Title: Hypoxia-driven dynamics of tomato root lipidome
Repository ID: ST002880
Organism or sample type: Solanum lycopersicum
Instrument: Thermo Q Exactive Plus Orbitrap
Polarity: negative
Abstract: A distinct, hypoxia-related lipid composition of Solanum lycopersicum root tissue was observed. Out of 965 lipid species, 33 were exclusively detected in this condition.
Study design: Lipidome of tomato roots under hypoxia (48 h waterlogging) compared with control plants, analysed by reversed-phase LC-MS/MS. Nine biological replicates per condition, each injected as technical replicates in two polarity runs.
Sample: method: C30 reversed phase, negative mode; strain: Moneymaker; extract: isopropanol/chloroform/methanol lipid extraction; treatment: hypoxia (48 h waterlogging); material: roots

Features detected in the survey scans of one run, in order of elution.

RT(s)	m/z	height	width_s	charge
990	138.0184	1.3e5	184	-
990	159.8928	6.8e4	65	-
990	112.9805	1.8e5	13	-
990	585.3771	9.3e4	8	1
994	113.0231	1.8e5	2	-
994	101.9323	2.3e5	49	-
994	112.9891	1.6e5	4	-
995	100.9245	1.8e5	6	-
995	129.0544	9.4e4	470	-
995	112.9803	1.7e5	14	-
995	113.0220	1.2e5	4	-
995	158.9895	1.0e5	2	-
995	160.8915	7.1e4	21	-
995	158.9676	7.0e4	19	-
996	117.9177	2.1e5	29	-
996	112.9461	1.4e5	4	-
998	112.9448	1.7e5	6	-
999	101.9323	2.0e5	14	-
999	100.9245	1.8e5	6	-
999	294.9502	8.1e4	24	-
1000	113.9248	3.5e5	8	-
1000	228.9053	8.8e4	70	-
1001	827.5897	9.2e4	11	1
1002	113.0235	1.7e5	4	-
1002	173.9253	7.8e4	81	-
1003	197.9624	7.7e4	27	-
1003	180.9723	6.9e4	69	-
1004	271.0160	1.1e5	74	-
1005	112.9457	1.7e5	7	-
1005	257.9084	6.6e4	70	-
1006	112.9803	1.7e5	16	-
1009	112.9802	2.0e5	11	-
1009	113.0228	1.9e5	7	-
1009	722.5554	1.0e5	10	1
1009	991.6574	1.2e5	11	1
1011	112.9451	1.4e5	8	-
1012	134.8936	3.8e5	2	-
1012	756.5552	1.1e5	11	1
1012	146.9222	8.9e4	32	-
1012	654.5677	6.4e4	12	1
1014	280.8983	6.5e4	10	-
1015	259.9006	1.2e5	14	-
1015	261.9141	8.6e4	15	-
1015	749.4995	6.2e4	13	1
1016	113.9248	3.3e5	9	-
1016	248.9602	2.8e5	10	1
1016	928.6344	2.2e5	9	1
1017	974.6240	2.8e5	14	1
1017	681.5121	1.2e5	9	1
1017	637.5050	7.9e4	7	1
1018	113.0232	1.4e5	4	-
1018	615.4993	8.6e4	9	1
1019	136.8904	2.6e5	17	-
1019	112.9461	9.1e4	4	-
1020	849.5885	1.2e5	9	1
1021	149.9357	3.3e5	11	-
1021	135.8935	9.0e4	14	-
1021	158.9674	6.8e4	19	-
1021	212.8490	6.7e4	27	-
1024	113.0235	1.5e5	3	-
1024	113.9248	2.9e5	3	-
1025	714.5071	1.8e5	9	1
1025	934.6818	1.5e5	9	-
1025	158.9896	7.7e4	10	-
1026	113.0217	7.0e4	2	-
1028	158.9896	9.1e4	4	-
1028	112.9800	1.6e5	9	-
1029	100.9245	1.7e5	29	-
1030	841.5790	2.7e5	13	1
1030	112.9459	1.7e5	2	-
1031	113.0226	1.9e5	8	-
1031	870.6226	1.0e5	9	-
1033	131.9143	1.5e5	39	-
1034	113.9248	4.2e5	13	-
1034	142.9278	3.8e5	74	-
1034	117.9177	2.5e5	16	-
1034	112.9802	2.0e5	9	-
1034	146.9206	1.9e5	16	-
1034	336.8555	1.0e5	18	1
1034	334.8546	9.6e4	13	-
1034	134.9205	8.3e4	32	-
1034	871.6263	6.0e4	9	1
1034	189.9203	4.3e5	158	-
1034	112.9449	1.7e5	13	-
1034	303.8984	8.5e4	15	1
1034	160.8915	7.2e4	20	-
1034	335.8560	6.6e4	14	-
1034	330.8568	6.4e4	15	-
1034	257.9084	6.2e4	48	-
1035	100.9245	1.9e5	11	-
1035	333.8558	7.5e4	14	-
1035	958.6898	7.0e4	10	1
1036	200.8581	2.3e5	13	-
1036	199.8503	6.9e4	14	-
1037	113.0228	2.0e5	5	-
1038	461.4001	4.0e5	10	1
1038	112.9803	1.7e5	15	-
1038	130.9277	1.5e5	65	-
1038	187.8880	8.0e4	40	-
1038	115.9152	5.9e4	25	-
1038	575.3927	1.0e5	10	1
1040	113.0235	1.9e5	3	-
1040	160.9344	6.2e4	17	-
1040	829.5792	1.7e5	13	-
1040	173.9253	6.4e4	21	-
1042	828.5763	3.5e5	12	-
1042	112.9459	1.6e5	3	-
1043	782.5706	6.0e4	9	1
1043	744.5552	3.6e5	11	1
1045	112.9803	1.8e5	5	-
1046	149.9357	3.1e5	28	-
1047	112.9808	1.6e5	6	-
1047	515.4468	9.2e4	11	1
1047	248.9602	2.5e5	15	-
1047	112.9801	1.9e5	15	-
1047	342.8550	7.9e4	28	-
1047	180.9723	6.6e4	41	-
1048	197.9624	6.6e4	69	-
1049	146.9223	9.8e4	49	-
1050	103.0386	1.3e5	139	-
1051	871.6303	8.6e4	9	1
1052	158.9897	1.1e5	13	-
1053	846.6225	1.1e5	14	-
1054	113.9248	2.8e5	14	-
1054	113.0231	2.2e5	3	-
1055	844.6519	2.0e5	10	1
1055	112.9456	1.6e5	12	-
1055	158.9896	9.2e4	3	-
1058	113.9248	3.2e5	5	-
1058	609.5576	7.0e4	10	-
1059	134.8934	4.4e5	17	-
1059	158.9677	6.0e4	13	-
1059	765.5286	1.4e5	7	1
1059	274.8958	6.4e4	25	-
1060	874.6626	3.1e5	13	1
1062	113.9248	3.7e5	8	-
1062	112.9802	2.0e5	16	-
1062	294.9502	8.7e4	49	-
1063	201.8583	6.2e4	26	-
1063	127.0387	5.9e4	11	-
1064	782.5707	2.8e5	9	1
1064	341.8572	6.5e4	27	-
1065	259.9006	1.8e5	26	-
1065	112.9447	1.5e5	9	-
1065	256.9062	8.7e4	24	-
1066	200.8582	2.9e5	25	-
1067	149.9357	3.3e5	15	-
1067	135.8936	8.1e4	14	-
1067	127.0387	6.4e4	4	-
1067	158.9677	6.0e4	11	-
1067	117.9177	1.9e5	4	-
1067	138.0184	1.4e5	176	-
1067	143.0702	7.2e4	377	-
1067	212.8490	6.6e4	18	-
1068	136.8904	2.0e5	17	-
1068	121.0281	1.6e5	112	-
1068	946.6907	1.4e5	10	1
1070	849.5885	8.3e4	10	-
1071	149.9357	3.1e5	5	-
1071	529.4626	1.2e5	12	1
1072	796.5867	7.2e4	10	1
1073	113.9248	3.6e5	7	-
1074	112.9802	1.9e5	13	-
1074	956.6135	1.1e5	12	1
1074	910.6236	8.7e4	9	1
1075	113.0229	2.2e5	7	-
1075	158.9896	1.1e5	21	-
1076	113.9248	3.0e5	2	-
1076	149.9357	3.1e5	3	-
1076	112.9444	1.4e5	3	-
1077	112.9808	2.0e5	5	-
1078	158.9682	5.9e4	12	-
1078	113.9248	3.3e5	6	-
1078	112.9456	1.8e5	11	-
1078	158.9896	1.2e5	10	-
1078	127.0387	6.5e4	7	-
1080	113.0228	1.9e5	9	-
1081	134.8936	2.2e5	4	-
1082	112.9463	1.1e5	4	-
1083	113.0238	1.5e5	3	-
1083	668.5837	1.3e5	9	1
1085	112.9803	2.1e5	18	-
1085	736.5712	1.4e5	10	1
1085	782.5610	1.2e5	10	1
1085	158.9680	6.9e4	10	-
1085	115.9151	6.1e4	9	-
1086	113.9248	3.9e5	4	-
1086	122.0233	6.8e4	302	-
1087	134.8934	3.4e5	6	-
1087	113.0233	2.0e5	7	-
1087	112.9805	1.8e5	10	-
1088	199.8503	7.4e4	18	-
1088	134.8934	4.1e5	13	-
1088	213.9101	2.0e5	59	1
1088	112.9803	1.8e5	7	-
1088	210.9158	1.1e5	35	-
1088	158.9896	1.0e5	10	-
1088	201.8584	6.9e4	14	-
1089	113.9248	4.5e5	7	-
1089	118.9228	3.8e5	28	-
1089	114.9327	2.9e5	109	-
1089	117.9177	2.6e5	22	-
1089	875.6662	1.3e5	13	-
1089	146.9265	9.3e4	28	-
1089	118.9351	8.9e4	124	-
1090	100.9245	2.5e5	43	-
1090	219.8781	2.4e5	172	-
1090	256.9062	8.5e4	11	-
1090	115.9150	6.7e4	18	-
1090	158.9675	6.7e4	13	-
1090	214.9087	5.9e4	24	-
1091	112.9459	1.5e5	3	-
1091	127.0387	6.1e4	10	-
1092	159.8928	7.4e4	35	-
1092	222.8777	3.5e5	234	-
1092	221.8783	1.5e5	138	1
1092	218.8774	1.5e5	171	-
1092	134.9205	1.1e5	59	-
1092	160.8915	7.3e4	14	-
1092	338.8576	6.4e4	14	-
1093	142.9278	3.9e5	103	-
1093	133.9223	3.7e5	155	-
1093	220.8770	2.7e5	173	-
1093	874.6629	2.3e5	13	-
1093	113.0225	1.9e5	3	-
1093	130.9277	1.6e5	47	-
1093	131.9144	1.6e5	107	1
1093	160.9344	7.0e4	18	-
1093	216.8791	2.2e5	169	-
1094	146.9206	1.8e5	25	-
1094	190.9203	5.9e4	13	-
1094	112.9450	1.8e5	4	-
1094	872.6372	7.7e4	10	1
1095	854.5917	2.6e5	14	-
1096	112.9803	1.7e5	12	-
1096	113.0223	1.7e5	2	-
1096	855.5949	1.6e5	13	1
1098	768.5882	1.1e5	9	1
1098	113.0240	1.2e5	4	-
1098	146.9223	7.8e4	9	-
1100	529.4626	1.0e5	14	-
1101	812.5717	4.8e5	11	1
1101	149.9357	3.2e5	24	-
1101	112.9803	1.9e5	9	-
1101	700.6005	8.1e4	8	1
1101	884.6389	3.0e5	11	1
1102	112.9803	1.8e5	13	-
1103	112.9448	1.8e5	7	-
1103	113.0243	9.7e4	3	-
1103	652.5868	7.4e4	9	-
1103	133.9224	2.9e5	15	-
1106	113.0228	2.1e5	4	-
1107	100.9245	1.8e5	13	-
1107	113.9249	3.3e5	5	-
1108	112.9454	1.7e5	6	-
1110	112.9805	1.6e5	6	-
1111	113.0230	1.9e5	5	-
1112	112.9802	1.8e5	6	-
1114	113.0233	2.0e5	5	-
1114	112.9444	1.2e5	3	-
1115	872.6390	2.8e5	12	-
1115	134.8936	2.0e5	3	-
1115	158.9897	1.2e5	22	-
1116	160.8916	7.4e4	23	-
1116	873.6426	1.7e5	11	1
1117	149.9358	2.9e5	7	-
1117	112.9808	1.1e5	4	-
1117	112.9457	1.7e5	8	-
1117	851.6043	9.2e4	10	-
1118	112.9799	1.9e5	4	-
1118	112.9875	1.8e5	48	-
1118	856.6520	1.1e5	10	1
1119	149.9358	3.3e5	3	-
1119	159.8929	7.1e4	29	-
1119	113.9249	3.5e5	13	-
1119	158.9810	6.1e4	14	-
1120	130.9277	1.4e5	15	-
1120	256.9062	6.9e4	12	-
1121	133.9224	2.8e5	9	-
1121	200.8582	2.5e5	29	-
1121	113.0222	1.5e5	4	-
1121	158.9896	1.1e5	3	-
1121	201.8584	6.0e4	16	-
1122	113.0232	2.2e5	3	-
1122	212.8491	7.3e4	21	-
1122	199.8504	6.7e4	33	-
1122	858.6674	6.5e4	9	1
1122	158.9674	6.2e4	12	-
1122	159.0398	5.9e4	11	-
1124	134.8934	4.2e5	12	-
1124	335.8561	6.8e4	34	-
1125	134.9206	6.7e4	4	-
1125	160.8915	6.1e4	8	-
1126	112.9801	1.8e5	9	-
1126	113.0234	1.8e5	3	-
1127	259.9007	1.5e5	16	-
1127	158.9896	1.1e5	6	-
1127	149.9358	3.3e5	18	-
1127	784.5867	2.5e5	9	1
1127	112.9456	1.8e5	9	-
1127	333.8560	9.6e4	33	-
1127	826.5970	6.9e4	10	1
1127	999.7256	6.6e4	9	-
1128	134.8937	3.0e5	3	-
1129	134.9206	7.2e4	9	-
1129	158.9897	1.0e5	3	-
1130	998.7222	8.2e4	10	-
1131	113.0221	1.2e5	5	-
1131	543.4785	8.1e4	10	-
1132	112.9802	1.7e5	6	-
1132	160.8916	6.8e4	36	-
1133	113.9249	3.0e5	2	-
1133	121.0281	1.4e5	12	-
1133	294.9503	7.4e4	31	-
1135	113.9248	3.3e5	3	-
1135	112.9803	2.1e5	8	-
1135	113.0232	2.1e5	3	-
1135	158.9896	9.6e4	4	-
1135	188.8871	6.9e4	69	-
1135	159.8928	6.8e4	58	-
1135	158.9678	6.1e4	13	-
1136	112.9808	1.5e5	4	-
1136	112.9452	1.7e5	11	-
1137	100.9245	1.8e5	15	-
1138	134.8938	2.4e5	3	-
1139	113.0225	2.0e5	3	-
1139	112.9808	1.6e5	3	-
1141	336.8556	1.4e5	16	-
1141	113.9248	3.5e5	15	-
1141	133.9223	3.2e5	22	-
1141	113.0231	2.3e5	4	-
1141	224.8798	1.5e5	101	-
1141	334.8547	1.0e5	33	-
1141	330.8570	8.5e4	32	-
1141	197.9624	7.6e4	25	-
1142	112.9799	1.9e5	7	-
1142	130.9277	1.4e5	25	-
1142	134.9205	1.0e5	24	-
1143	228.9054	9.8e4	46	-
1143	856.6520	6.4e4	11	1
1143	280.8982	6.1e4	15	-
1144	158.9896	1.0e5	15	-
1144	499.4157	6.3e4	6	1
1145	248.9603	1.7e5	34	-
1145	860.6386	1.3e5	10	1
1146	145.0494	4.1e5	15	-
1146	173.0810	3.9e5	4	1
1146	159.0652	2.2e5	6	-
1146	112.9803	2.0e5	10	-
1146	293.1759	1.8e5	6	1
1146	128.0340	1.4e5	9	-
1146	279.0721	1.4e5	7	-
1146	186.1128	1.3e5	9	-
1146	116.0339	1.2e5	4	-
1146	103.0386	1.2e5	43	-
1146	134.0459	1.1e5	6	-
1146	131.0701	9.2e4	729	-
1146	157.0495	8.8e4	231	-
1146	130.0496	8.5e4	4	-
1146	158.0812	8.1e4	4	-
1146	112.9976	8.0e4	6	-
1146	143.0338	7.0e4	281	-
1146	201.1126	6.8e4	7	-
1147	149.9357	3.2e5	16	-
1147	780.5974	1.6e5	9	1
1147	826.5877	1.3e5	9	1
1147	712.6100	1.3e5	10	1
1147	146.9223	7.6e4	16	-
1150	117.9177	2.3e5	11	-
1152	113.0227	2.0e5	5	-
1153	112.9808	1.8e5	5	-
1155	134.8934	3.8e5	6	-
1155	543.4783	3.4e5	13	1
1155	117.9177	2.4e5	2	-
1155	100.9245	1.9e5	12	-
1155	794.5825	6.0e4	9	1
1155	798.5816	1.6e5	10	-
1156	158.9806	5.9e4	24	-
1157	782.5248	8.2e4	9	1
1157	134.8934	4.7e5	11	-
1157	113.0238	1.2e5	4	-
1158	112.9803	1.7e5	16	-
1158	112.9807	1.3e5	3	-
1159	113.0227	1.9e5	3	-
1159	158.9896	9.0e4	8	-
1160	115.8795	5.9e4	15	-
1161	113.9248	4.4e5	12	-
1161	133.9223	3.6e5	29	-
1161	114.9327	3.0e5	21	-
1161	101.9323	2.9e5	60	1
1161	160.9173	2.5e5	64	-
1161	112.9800	2.0e5	8	-
1161	130.9277	1.5e5	13	-
1162	102.9305	9.1e4	11	-
1162	115.9150	7.1e4	28	-
1162	101.9227	7.1e4	19	-
1162	842.6705	6.6e4	15	-
1164	117.9177	2.8e5	17	-
1164	956.6656	1.4e5	13	1
1164	768.5972	1.4e5	7	1
